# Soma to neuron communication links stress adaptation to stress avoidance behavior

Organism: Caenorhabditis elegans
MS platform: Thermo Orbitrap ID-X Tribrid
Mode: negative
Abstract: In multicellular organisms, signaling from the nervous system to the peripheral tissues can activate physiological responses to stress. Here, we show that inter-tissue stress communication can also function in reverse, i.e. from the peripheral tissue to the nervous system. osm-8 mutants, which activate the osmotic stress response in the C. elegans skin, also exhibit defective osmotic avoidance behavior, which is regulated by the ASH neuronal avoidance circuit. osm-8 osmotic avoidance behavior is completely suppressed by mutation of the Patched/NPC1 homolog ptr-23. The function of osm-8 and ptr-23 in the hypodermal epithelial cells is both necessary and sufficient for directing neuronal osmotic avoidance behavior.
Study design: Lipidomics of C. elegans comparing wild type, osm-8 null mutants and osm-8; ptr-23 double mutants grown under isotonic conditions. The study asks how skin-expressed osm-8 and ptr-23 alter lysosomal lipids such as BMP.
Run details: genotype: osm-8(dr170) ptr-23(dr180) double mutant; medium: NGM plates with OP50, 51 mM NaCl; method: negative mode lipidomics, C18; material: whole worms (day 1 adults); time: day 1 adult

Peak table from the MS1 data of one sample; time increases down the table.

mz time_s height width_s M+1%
770.5331 648 4.0e5 9 52
898.5775 648 1.8e5 9 53
820.5105 648 9.4e4 8 -
353.3057 648 6.2e4 68 -
664.3967 650 7.9e4 6 -
467.3374 650 4.8e4 43 -
792.5527 651 1.5e5 9 59
371.2072 651 1.4e5 675 -
836.5433 651 1.0e5 8 -
301.0928 651 4.6e4 26 -
600.5207 653 1.7e5 8 -
446.2474 653 6.5e4 43 -
559.3484 653 5.8e4 192 -
435.1867 653 4.7e4 24 -
381.1914 653 4.6e4 11 -
473.3118 653 4.6e4 18 -
321.1918 653 4.5e4 29 -
832.5099 654 2.9e5 9 46
476.2578 654 5.1e4 35 -
389.2541 654 4.8e4 21 -
573.3278 654 4.7e4 27 -
455.3738 654 4.6e4 75 -
401.2541 656 9.9e4 311 -
371.2799 656 8.8e4 471 -
861.5486 656 8.5e4 6 -
784.5486 656 8.2e4 17 54
485.2752 656 6.1e4 465 -
416.2004 656 6.1e4 154 -
305.1240 656 5.1e4 41 -
459.1868 656 4.8e4 24 -
651.2515 656 4.8e4 17 -
589.2862 656 4.6e4 27 -
497.3844 656 4.6e4 47 -
758.5328 656 4.5e4 14 -
281.1757 657 4.5e4 33 -
948.5928 659 1.5e5 8 57
598.5050 659 1.0e5 6 -
289.0928 659 6.2e4 388 -
427.3425 659 5.4e4 134 -
425.3995 660 1.0e5 9 -
824.5436 660 9.5e4 9 -
404.2003 660 5.2e4 53 -
258.1062 660 4.5e4 24 -
700.3235 662 3.3e5 14 35
754.5383 662 3.0e5 11 51
740.5138 662 1.2e5 9 -
778.5380 662 8.3e4 9 -
804.5549 663 5.4e4 6 -
477.3065 663 4.9e4 35 -
716.5232 663 4.9e4 9 -
864.5746 665 1.3e5 14 61
960.5930 666 2.6e5 12 60
497.3480 666 4.6e4 59 -
881.5654 668 5.8e4 11 -
261.1706 668 5.1e4 107 -
381.3006 668 4.6e4 94 -
664.3964 669 3.2e5 9 37
657.4732 669 2.0e5 9 49
365.2671 669 6.3e4 15 -
469.3532 669 6.2e4 352 -
395.1919 669 4.8e4 47 -
258.1426 669 4.5e4 18 -
662.4762 671 2.6e5 9 40
812.5438 671 1.9e5 11 44
485.3116 671 4.9e4 43 -
469.2442 671 4.5e4 21 -
936.5934 672 1.6e5 9 69
295.1549 672 5.1e4 78 -
898.5775 674 1.2e5 8 45
742.5382 676 1.2e5 9 44
836.5434 676 7.4e4 11 -
832.5102 676 6.8e4 9 -
740.5226 676 4.7e4 6 -
389.1449 676 4.4e4 43 -
778.5593 677 3.9e5 9 46
746.5124 677 2.9e5 9 43
775.5959 677 1.8e5 9 37
808.5114 677 5.4e4 12 -
545.3328 677 4.9e4 61 -
749.5112 679 1.4e5 9 -
683.4890 679 1.1e5 11 48
700.4912 679 6.4e4 8 -
369.2279 680 6.3e4 318 -
796.5484 680 6.0e4 11 -
270.2518 680 4.5e4 24 -
563.4678 682 1.6e5 15 43
1472.0695 683 7.7e4 18 112
280.2362 683 5.2e4 337 -
782.5334 683 4.4e4 6 -
557.3329 685 5.2e4 15 -
924.5933 686 2.3e5 17 57
770.5334 686 1.7e5 9 -
792.5535 686 1.6e5 9 49
886.5782 686 8.1e4 14 -
757.5016 686 7.6e4 11 -
845.5650 686 5.9e4 12 -
258.1426 686 4.8e4 12 -
587.4890 688 9.8e4 6 -
425.2905 688 5.4e4 117 -
770.4951 688 5.2e4 6 -
